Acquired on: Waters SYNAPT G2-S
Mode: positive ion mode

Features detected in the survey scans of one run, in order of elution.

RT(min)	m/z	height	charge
10.26	514.282	3.2e2	-
10.27	447.267	3.0e2	-
10.28	325.153	3.4e2	-
10.31	634.306	4.4e2	-
10.31	175.624	3.5e2	-
10.32	492.276	3.4e2	-
10.32	171.147	2.6e2	-
10.32	503.272	3.9e2	-
10.32	245.063	2.9e2	-
10.32	635.309	2.6e2	-
10.33	229.048	3.1e2	-
10.34	221.027	4.1e2	-
10.34	279.090	3.2e2	-
10.35	170.127	3.9e2	-
10.36	571.307	3.6e2	-
10.36	514.294	3.6e2	-
10.37	331.713	4.0e2	-
10.40	448.245	3.7e2	1
10.41	308.705	4.1e2	-
10.41	342.717	3.0e2	-
10.41	244.638	3.4e2	-
10.42	205.159	3.7e2	-
10.43	147.009	2.8e2	-
10.44	171.148	4.3e2	-
10.44	331.709	3.4e2	2
10.45	325.204	3.7e2	-
10.45	492.275	3.4e2	-
10.45	514.292	3.4e2	-
10.46	388.170	3.4e2	-
10.46	268.175	3.2e2	-
10.46	205.159	3.6e2	-
10.46	635.311	2.9e2	-
10.48	170.127	3.9e2	-
10.48	448.251	4.4e2	-
10.48	221.027	3.6e2	-
10.50	303.065	2.8e2	-
10.50	635.306	3.1e2	-
10.51	559.303	3.2e2	-
10.51	175.623	2.7e2	-
10.51	388.176	2.9e2	-
10.51	171.148	2.9e2	-
10.52	98.975	4.2e2	-
10.52	634.301	3.2e2	-
10.52	229.048	4.5e2	-
10.53	238.638	3.4e2	-
10.53	301.670	2.5e2	2
10.53	221.027	4.1e2	-
10.54	308.704	4.1e2	-
10.54	244.640	4.3e2	-
10.54	205.159	3.8e2	-
10.55	170.128	4.1e2	-
10.55	221.026	3.9e2	-
10.55	503.273	3.2e2	-
10.56	245.063	3.9e2	-
10.57	448.249	4.7e2	-
10.58	331.708	2.9e2	-
10.58	268.176	2.6e2	-
10.58	514.293	4.5e2	-
10.58	274.178	4.5e2	-
10.59	571.309	3.4e2	-
10.59	635.311	3.3e2	-
10.59	448.242	2.9e2	-
10.59	421.231	2.9e2	-
10.59	513.299	3.4e2	-
10.59	308.703	3.9e2	-
10.62	111.090	4.3e2	-
10.62	513.306	3.6e2	-
10.62	59.060	3.0e2	-
10.63	477.253	2.9e2	-
10.65	171.147	3.2e2	-
10.65	274.676	2.9e2	-
10.65	244.639	4.1e2	-
10.66	308.705	3.3e2	-
10.66	279.091	2.7e2	-
10.68	515.291	3.2e2	-
10.69	301.676	2.9e2	-
10.69	129.102	3.1e2	-
10.69	514.302	3.1e2	-
10.69	308.705	3.6e2	-
10.71	514.288	4.9e2	-
10.71	513.306	3.4e2	-
10.71	303.065	2.9e2	-
10.71	571.308	2.8e2	-
10.72	492.272	2.8e2	-
10.72	274.178	4.6e2	-
10.73	274.175	4.0e2	-
10.73	229.048	2.5e2	-
10.74	448.249	3.7e2	-
10.74	392.194	2.6e2	-
10.74	513.301	3.0e2	-
10.75	447.265	3.4e2	-
10.76	111.090	4.5e2	-
10.76	308.705	4.2e2	-
10.77	194.115	2.7e2	-
10.78	325.208	4.6e2	-
10.78	170.127	5.1e2	-
10.81	245.063	2.7e2	-
10.85	634.310	3.8e2	-
10.85	175.624	4.8e2	-
10.85	111.091	4.1e2	-
10.86	274.174	4.8e2	2
10.86	171.148	3.4e2	-
10.87	308.706	4.2e2	-
10.88	274.676	4.3e2	-
10.88	331.713	3.8e2	-
10.89	111.091	4.1e2	-
10.89	492.273	3.4e2	-
10.89	558.312	4.6e2	-
10.89	175.624	3.0e2	-
10.89	513.297	2.9e2	-
10.90	581.337	2.9e2	-
10.90	308.702	2.9e2	-
10.90	221.029	2.8e2	-
10.91	447.267	3.8e2	-
10.91	205.160	3.1e2	-
10.91	503.273	3.7e2	-
10.92	515.293	2.9e2	-
10.92	331.711	4.3e2	-
10.93	229.048	3.2e2	-
10.93	274.176	4.9e2	-
10.93	303.066	3.5e2	-
10.94	244.641	4.3e2	-
10.94	342.718	2.9e2	2
10.94	513.302	3.7e2	-
10.94	448.246	3.6e2	-
10.94	559.312	3.0e2	-
10.95	292.136	2.7e2	-
10.97	140.001	3.1e2	-
10.97	559.299	3.1e2	-
10.97	332.210	2.8e2	-
10.98	448.251	3.9e2	-
10.98	170.125	3.1e2	-
10.98	205.160	3.8e2	-
10.98	245.063	3.5e2	-
10.99	548.238	3.2e2	-
11.00	331.709	4.5e2	-
11.00	308.704	3.7e2	-
11.00	580.343	2.8e2	-
11.00	171.112	2.6e2	-
11.02	221.026	4.2e2	-
11.02	448.247	4.0e2	-
11.03	325.208	5.0e2	-
11.03	244.640	3.8e2	-
11.03	559.300	2.6e2	-
11.03	331.204	3.3e2	-
11.03	324.202	2.7e2	-
11.04	548.237	2.8e2	-
11.06	402.728	3.1e2	-
11.06	301.674	2.8e2	-
11.07	634.310	3.5e2	-
11.07	308.706	3.3e2	-
11.07	279.091	2.7e2	-
11.08	171.147	3.1e2	-
11.08	244.642	4.2e2	-
11.10	492.277	3.0e2	-
11.11	342.716	3.0e2	-
11.11	581.326	2.6e2	-
11.12	634.309	3.5e2	-
11.12	512.273	3.0e2	-
11.12	513.302	3.2e2	-
11.13	244.639	3.0e2	-
11.15	448.253	4.2e2	-
11.15	447.264	3.1e2	-
11.15	175.624	3.1e2	-
11.15	279.091	2.8e2	-
11.16	310.206	2.9e2	-
11.16	448.243	4.0e2	1
11.17	205.160	3.5e2	-
11.17	229.048	2.7e2	-
11.17	325.204	2.6e2	-
11.18	308.703	4.9e2	-
11.18	331.710	4.7e2	-
11.18	701.351	2.6e2	-
11.19	514.281	4.3e2	-
11.19	279.089	2.8e2	-
11.20	170.127	4.1e2	-
11.21	342.717	4.3e2	-
11.21	129.101	2.6e2	-
11.22	331.711	4.1e2	2
11.23	558.313	3.9e2	1
11.23	548.241	3.3e2	-
11.23	308.706	4.5e2	-
11.25	229.048	2.9e2	-
11.29	139.122	2.6e2	-
11.30	98.975	4.2e2	-
11.30	634.310	3.6e2	-
11.30	111.091	4.8e2	-
11.30	447.265	2.9e2	-
11.31	492.270	3.0e2	1
11.32	342.718	3.7e2	-
11.32	170.128	2.8e2	-
11.33	308.703	4.8e2	-
11.33	514.299	2.8e2	-
11.34	274.174	2.8e2	-
11.36	342.715	3.5e2	-
11.36	175.624	3.2e2	-
11.37	301.673	3.5e2	-
11.37	171.148	3.0e2	-
11.37	512.272	3.0e2	-
11.37	513.304	4.3e2	-
